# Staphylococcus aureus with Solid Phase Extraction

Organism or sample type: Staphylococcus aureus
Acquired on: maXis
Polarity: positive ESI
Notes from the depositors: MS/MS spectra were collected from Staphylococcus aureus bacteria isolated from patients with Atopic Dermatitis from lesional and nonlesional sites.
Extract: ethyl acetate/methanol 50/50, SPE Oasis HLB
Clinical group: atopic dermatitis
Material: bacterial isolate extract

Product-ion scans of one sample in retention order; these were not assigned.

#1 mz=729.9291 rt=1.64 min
Ion m/z = 261.8627 262.8943 263.8481 263.9048 286.9068 344.0119 380.8750 385.9994 463.8461 599.9022 605.3317 615.9273 644.0422 729.9271
norm. int. = 20 21 14 12 12 20 15 25 11 19 12 12 12 100

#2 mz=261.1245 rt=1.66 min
Ion m/z = 136.0405 155.0804 188.1054 203.0289 203.0709 238.9640 245.0892 254.9568 259.1972 261.1260
norm. int. = 12 13 6 8 5 5 4 4 5 100

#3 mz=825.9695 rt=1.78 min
Ion m/z = 175.9923 243.8881 245.8949 357.9108 365.8658 450.9174 471.9086 536.0839 583.8672 689.9963 720.7269 822.0008 824.0285 825.9703
norm. int. = 8 6 11 5 6 6 8 5 5 6 5 5 6 100

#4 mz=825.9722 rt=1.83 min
Ion m/z = 247.9263 320.8893 337.8919 339.1782 447.9071 471.9360 508.7933 574.1953 581.9296 688.9331 693.9323 695.9464 789.9868 825.9706
norm. int. = 5 9 9 6 6 6 6 6 18 6 12 9 5 100

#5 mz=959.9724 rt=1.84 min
Ion m/z = 265.1106 269.0873 283.1033 348.1259 362.9303 412.8954 424.4784 428.9249 471.1901 503.1815 599.9584 657.9713 957.9807 959.9669
norm. int. = 21 18 23 19 18 19 17 23 17 21 20 22 52 100

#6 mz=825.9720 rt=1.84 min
Ion m/z = 243.9381 339.9189 405.8954 435.9962 467.9167 469.9138 483.1267 543.8779 545.9605 559.9335 581.9395 583.9398 693.9378 825.9627
norm. int. = 7 7 7 7 6 13 9 7 8 7 14 6 10 100

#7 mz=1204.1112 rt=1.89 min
Ion m/z = 280.1007 283.0640 283.1017 284.1049 299.0843 311.9747 324.1236 664.8907 803.5295 943.7407 943.8711 943.9913 944.9738 945.0133
norm. int. = 7 8 48 22 8 8 9 10 7 7 7 100 16 16

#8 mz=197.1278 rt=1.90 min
Ion m/z = 120.0811 169.1355 197.1303
norm. int. = 11 24 100

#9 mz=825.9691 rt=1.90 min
Ion m/z = 117.0398 228.9142 243.9518 245.8950 268.8888 319.9279 357.8987 427.8951 447.9035 450.9183 454.9296 693.9426 695.9257 825.9590
norm. int. = 7 9 9 8 7 7 7 7 8 7 7 16 13 100

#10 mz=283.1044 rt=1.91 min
Ion m/z = 105.0652 213.1852 237.0569 265.2533 281.1349 283.1079
norm. int. = 14 13 14 15 20 100

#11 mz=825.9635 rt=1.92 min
Ion m/z = 149.9572 169.9534 175.9880 243.8904 247.9864 263.8968 264.8963 283.1082 307.9200 342.9067 359.8688 391.9330 581.9327 655.9711
norm. int. = 42 46 38 38 38 64 53 53 45 38 56 42 100 42

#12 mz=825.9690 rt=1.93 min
Ion m/z = 229.9311 243.9000 245.8913 266.8858 275.9024 283.1102 284.1015 288.8774 322.9267 449.9110 469.9256 691.0159 693.9528 825.9702
norm. int. = 6 6 6 13 6 8 6 6 11 8 7 7 16 100

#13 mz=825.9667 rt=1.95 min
Ion m/z = 162.0332 234.9281 245.8944 247.8810 250.9061 263.9014 305.9220 337.9053 362.0636 469.9296 472.9142 581.9296 693.9193 825.9637
norm. int. = 7 7 14 14 7 8 6 7 10 7 7 14 7 100

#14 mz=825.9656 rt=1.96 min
Ion m/z = 171.9556 175.9969 243.8966 245.8838 247.8921 263.9018 264.8937 265.9042 307.9060 319.9295 357.9152 471.9174 543.1212 825.9725
norm. int. = 6 6 8 6 7 15 9 7 6 6 8 5 7 100

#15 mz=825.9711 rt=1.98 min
Ion m/z = 215.0929 263.9002 264.8854 287.1139 317.8734 333.9011 337.9096 441.9326 470.9018 579.0240 693.9349 783.9523 822.0164 825.9611
norm. int. = 8 16 8 8 6 7 6 7 6 8 15 7 10 100

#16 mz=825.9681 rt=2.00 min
Ion m/z = 227.9305 229.9294 233.0844 263.9026 321.9239 335.8975 340.9248 449.9215 520.2509 564.9788 693.9115 693.9565 695.9445 825.9639
norm. int. = 11 13 10 20 8 9 8 13 9 10 14 17 12 100

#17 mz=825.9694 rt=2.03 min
Ion m/z = 236.9567 245.8883 250.9172 268.8780 283.1040 315.9026 320.9099 335.9174 337.9016 353.9217 358.8994 431.9780 581.9078 825.9709
norm. int. = 9 9 10 10 17 6 8 7 19 8 6 9 6 100

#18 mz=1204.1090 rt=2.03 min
Ion m/z = 282.1417 283.0627 283.1064 284.1009 375.0320 505.0975 574.4537 854.6984 923.0216 943.5545 943.9875 944.9935 946.4205 949.8140
norm. int. = 7 4 100 11 8 4 8 5 4 7 61 23 4 5

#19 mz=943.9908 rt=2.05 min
Ion m/z = 283.1105 321.2173 335.0424 350.0224 362.8963 401.0338 444.9624 480.9396 551.1367 638.7731 659.8853 755.0914 770.5541 943.9938
norm. int. = 7 9 8 10 9 9 7 9 9 7 11 11 8 100

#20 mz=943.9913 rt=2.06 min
Ion m/z = 276.1411 306.3515 339.2218 429.9332 440.9337 455.0332 493.9247 499.0361 550.8481 657.8798 790.9794 798.1426 836.9141 943.9865
norm. int. = 4 4 6 6 4 6 8 4 6 4 5 4 4 100

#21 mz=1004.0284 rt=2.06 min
Ion m/z = 227.0606 283.0883 498.8416 516.0778 545.9664 565.2781 769.0847 845.9348 911.1331 943.8547 943.9104 943.9890 944.9293 944.9897
norm. int. = 7 8 6 8 7 8 12 7 6 6 20 100 8 21

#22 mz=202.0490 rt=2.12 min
Ion m/z = 115.9734 202.0487
norm. int. = 10 100

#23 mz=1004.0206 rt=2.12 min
Ion m/z = 83.0230 388.1192 530.2161 545.9242 619.2021 622.8215 677.9897 694.2905 922.0302 942.0801 943.7634 943.9805 944.8045 944.9852
norm. int. = 20 7 11 5 8 12 8 7 7 9 12 100 15 30

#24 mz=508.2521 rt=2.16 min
Ion m/z = 113.9618 209.1115 227.1143 241.0778 251.0822 275.1111 295.8534 314.1444 315.1559 391.2069 419.2050 445.1378 445.2141 508.2501
norm. int. = 7 6 35 6 6 6 6 5 6 12 10 6 5 100

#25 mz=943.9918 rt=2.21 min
Ion m/z = 215.1390 319.1801 321.9295 363.1224 433.9344 451.9868 478.2049 480.9136 489.8938 637.0345 657.4564 685.6085 941.4981 943.9883
norm. int. = 6 6 10 9 6 13 5 9 6 8 9 6 7 100

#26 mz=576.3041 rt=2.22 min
Ion m/z = 155.0904 183.1507 217.1187 235.1176 238.1115 241.1581 249.1017 314.1692 315.1724 350.1345 362.2198 363.1799 454.9726 573.3033
norm. int. = 13 12 43 45 11 11 25 100 28 20 11 23 11 12

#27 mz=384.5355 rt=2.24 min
Ion m/z = 101.0667 110.0701 207.1170 217.1187 229.1542 235.1203 249.0863 266.1246 268.1698 273.1193 300.1510 314.1757 315.1729 363.1710
norm. int. = 34 76 64 74 27 63 46 100 36 29 35 84 55 30

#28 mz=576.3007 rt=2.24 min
Ion m/z = 101.0738 217.1168 229.1543 235.1165 236.1208 249.0983 266.1232 314.1712 334.1832 363.1709 424.4717 428.1946 572.7826 573.3005
norm. int. = 20 56 23 46 15 20 29 100 20 21 15 19 15 16

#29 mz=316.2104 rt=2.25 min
Ion m/z = 113.1060 115.0357 120.0620 149.0601 186.1379 225.0646 255.0712 258.1559 316.2079
norm. int. = 22 20 22 23 22 5 16 19 100

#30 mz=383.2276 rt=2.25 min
Ion m/z = 101.0752 110.0724 155.0952 199.1052 211.1423 217.1201 218.1212 235.1202 248.1155 266.1248 314.1689 354.6818 363.1808 383.2320
norm. int. = 41 49 43 29 39 92 42 63 31 100 87 33 96 41

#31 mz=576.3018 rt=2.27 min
Ion m/z = 110.0692 155.0855 190.1020 217.1212 233.0975 235.1138 245.1311 266.0940 266.1365 283.1271 303.1806 314.1674 315.1874 500.2245
norm. int. = 26 26 24 67 21 65 31 21 42 21 21 100 34 27

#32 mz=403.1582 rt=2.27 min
Ion m/z = 200.1425 210.9072 225.1184 243.1913 244.1741 261.1837 263.0905 340.2882 342.0803 357.2275 375.8637 403.1566
norm. int. = 8 14 6 8 10 14 9 3 13 5 7 100

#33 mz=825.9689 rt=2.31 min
Ion m/z = 247.9330 263.8993 265.9107 297.9300 337.8941 337.9231 432.9265 469.9009 583.9167 654.1335 673.9163 693.9507 721.9539 825.9783
norm. int. = 18 22 18 18 25 18 18 19 18 23 23 25 23 100

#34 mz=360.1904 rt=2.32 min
Ion m/z = 116.0742 196.1151 203.1012 214.1573 217.1367 245.1284 246.1354 263.0988 263.1396 264.1409 273.0231 319.0660 323.1679 360.1951
norm. int. = 11 12 13 11 56 84 24 17 37 21 10 11 13 100

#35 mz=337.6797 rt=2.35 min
Ion m/z = 143.1041 143.1223 145.0746 171.0812 171.1132 175.1417 217.0942 227.1017 244.1264 245.1479 246.1307 261.1309 291.0609 335.1719
norm. int. = 14 24 10 12 44 11 10 11 100 12 11 12 11 14

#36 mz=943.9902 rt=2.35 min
Ion m/z = 344.0699 377.8838 508.2325 513.8691 524.4895 527.0110 545.9689 566.8973 652.3085 696.3188 790.0245 846.4455 847.0736 943.9841
norm. int. = 12 7 5 12 14 8 5 8 7 5 8 10 6 100

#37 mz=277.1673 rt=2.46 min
Ion m/z = 86.0979 130.0471 147.0708 169.1316 183.1482 197.1248 211.1221 211.1445 212.1511 227.1066 228.1040 244.1240 264.2017 268.1650
norm. int. = 25 19 39 21 66 32 18 93 18 68 17 100 23 20

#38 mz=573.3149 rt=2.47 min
Ion m/z = 169.1163 207.0883 217.1148 263.1418 303.1397 314.1676 331.1566 363.1606 373.1409 447.2499 476.2567 479.2491 530.3143 573.3137
norm. int. = 11 8 11 12 8 14 11 9 10 10 9 12 19 100

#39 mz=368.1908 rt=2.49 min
Ion m/z = 104.0560 176.1031 211.1567 236.9164 250.0852 309.0993 310.1332 312.1709 339.2177 368.1906
norm. int. = 21 24 16 27 19 21 23 19 39 100

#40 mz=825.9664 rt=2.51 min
Ion m/z = 211.1360 247.9008 251.1225 261.9067 265.9110 360.1737 451.9415 469.9048 581.9263 693.9515 695.9771 757.0657 823.0306 825.9677
norm. int. = 9 12 10 11 10 10 9 16 12 9 10 10 10 100

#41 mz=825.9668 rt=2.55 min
Ion m/z = 245.8880 246.9117 247.8935 250.9065 264.8933 266.8770 303.1215 337.8972 337.9423 581.9246 619.4507 657.9587 693.9490 825.9687
norm. int. = 14 13 10 10 11 20 16 9 10 22 11 11 10 100

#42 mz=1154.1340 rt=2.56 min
Ion m/z = 233.0743 233.1227 238.1449 421.1373 526.6641 642.3470 710.4801 877.3415 943.7675 943.9270 943.9916 945.0001 946.0100 947.1063
norm. int. = 8 7 15 7 12 9 8 7 7 13 100 23 8 7

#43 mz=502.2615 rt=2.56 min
Ion m/z = 223.1389 232.1499 234.1091 240.1331 258.0968 263.1304 265.1471 322.1568 331.1254 359.1811 360.1960 369.1042 387.2149 502.2648
norm. int. = 11 19 13 16 14 20 17 12 12 13 13 13 16 100

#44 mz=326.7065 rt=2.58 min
Ion m/z = 120.0682 129.0428 147.0710 169.1402 181.0946 185.1581 207.0884 213.1618 227.1060 230.1613 244.1303 310.2180 312.1701 325.1598
norm. int. = 18 17 13 15 12 29 19 65 33 13 100 12 17 19

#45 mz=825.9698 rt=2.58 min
Ion m/z = 199.1004 228.9237 245.8676 337.9091 373.0382 373.1958 469.9377 530.7307 546.1502 581.9465 582.9158 675.9749 694.0115 825.9742
norm. int. = 8 10 9 10 7 7 9 10 7 18 7 8 9 100

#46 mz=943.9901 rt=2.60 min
Ion m/z = 171.0813 291.0859 308.0476 365.9366 429.2024 439.1078 468.2605 643.2537 680.2830 700.1896 730.3585 751.1467 852.4480 943.9999
norm. int. = 8 6 8 5 5 6 5 9 5 5 11 10 6 100

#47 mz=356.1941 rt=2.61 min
Ion m/z = 218.1103 229.1486 244.0974 244.1324 249.0948 271.1377 272.1417 331.1203 340.1314 356.1934
norm. int. = 15 7 14 8 10 8 7 20 8 100

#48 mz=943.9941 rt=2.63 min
Ion m/z = 307.0576 397.2027 444.1693 486.9758 496.3034 521.3058 549.7493 591.2562 731.4610 783.4776 839.9890 901.9554 908.3770 943.9998
norm. int. = 20 9 10 10 11 14 9 10 10 12 12 11 15 100

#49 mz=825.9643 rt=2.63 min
Ion m/z = 287.1158 357.8148 409.1745 418.1652 428.1108 448.9081 461.1445 574.0130 574.3547 581.9282 581.9733 582.9129 599.0556 825.9631
norm. int. = 9 7 7 6 8 6 6 7 7 11 10 9 6 100

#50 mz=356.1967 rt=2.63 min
Ion m/z = 116.0591 183.1038 193.0835 254.9977 260.1617 271.1435 274.1207 301.1929 304.1288 313.0850 356.1947
norm. int. = 10 10 4 10 9 7 11 3 11 10 100

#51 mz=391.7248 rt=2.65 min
Ion m/z = 130.0381 147.0758 155.0715 155.1190 181.0820 200.1402 201.1444 228.1353 274.1084 293.1702 312.1985 315.1297 325.1869 331.0865
norm. int. = 11 56 13 13 12 100 15 48 11 14 23 10 15 14

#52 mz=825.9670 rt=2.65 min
Ion m/z = 228.9157 229.9171 248.8983 264.8866 301.9220 357.9012 462.1425 523.3546 538.2563 543.9783 615.1652 693.9564 806.3550 825.9547
norm. int. = 6 7 6 7 10 7 6 6 6 6 6 8 7 100

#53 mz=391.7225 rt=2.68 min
Ion m/z = 130.0493 147.0775 149.0287 156.1257 183.1148 184.1448 200.1393 228.1396 230.1231 248.1252 308.1979 312.1890 329.1852 365.2094
norm. int. = 17 19 18 14 21 13 100 51 15 25 18 21 14 19

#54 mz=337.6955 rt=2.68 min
Ion m/z = 103.0599 175.1048 185.1386 185.1640 186.1711 213.1594 237.1132 248.1730 300.1219 303.1332 313.1903 331.1122 331.2192 335.1821
norm. int. = 18 13 17 83 13 100 23 18 13 12 14 16 15 14

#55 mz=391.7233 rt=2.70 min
Ion m/z = 113.1357 141.0854 147.0754 148.0046 167.0355 168.0320 200.1388 211.1475 228.1318 230.1091 231.1010 248.1258 310.1524 370.0065
norm. int. = 37 19 44 17 40 17 100 16 24 27 23 33 20 16

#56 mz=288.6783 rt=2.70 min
Ion m/z = 110.0735 116.0713 144.0775 183.1518 223.1503 234.0834 238.9183 240.8952 243.1503 251.1454 283.9326
norm. int. = 47 100 23 29 28 34 25 21 18 57 14

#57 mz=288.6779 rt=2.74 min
Ion m/z = 86.0988 95.0627 110.0750 111.0764 116.0696 117.0719 178.1310 223.1564 228.1663 229.1503 234.1183 247.0289 251.0998 251.1500
norm. int. = 15 8 18 16 100 14 11 20 9 11 8 9 11 60

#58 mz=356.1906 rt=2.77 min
Ion m/z = 116.0692 121.0810 217.1065 271.1387 298.0280 348.1177 356.1938
norm. int. = 12 20 13 44 15 9 100

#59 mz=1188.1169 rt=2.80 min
Ion m/z = 267.1122 267.2173 268.1074 304.1165 702.2766 757.4229 798.1913 922.0070 924.3135 943.9830 944.9857 945.0290 945.9868 1127.1682
norm. int. = 100 7 7 8 7 7 9 18 11 97 22 14 9 7

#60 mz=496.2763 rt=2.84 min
Ion m/z = 183.0680 183.1495 184.1471 186.1171 215.1431 238.1117 266.1151 286.1779 301.0962 351.2053 379.2006 478.2715 480.2774 496.2755
norm. int. = 12 19 20 11 12 12 13 13 11 100 53 20 12 32
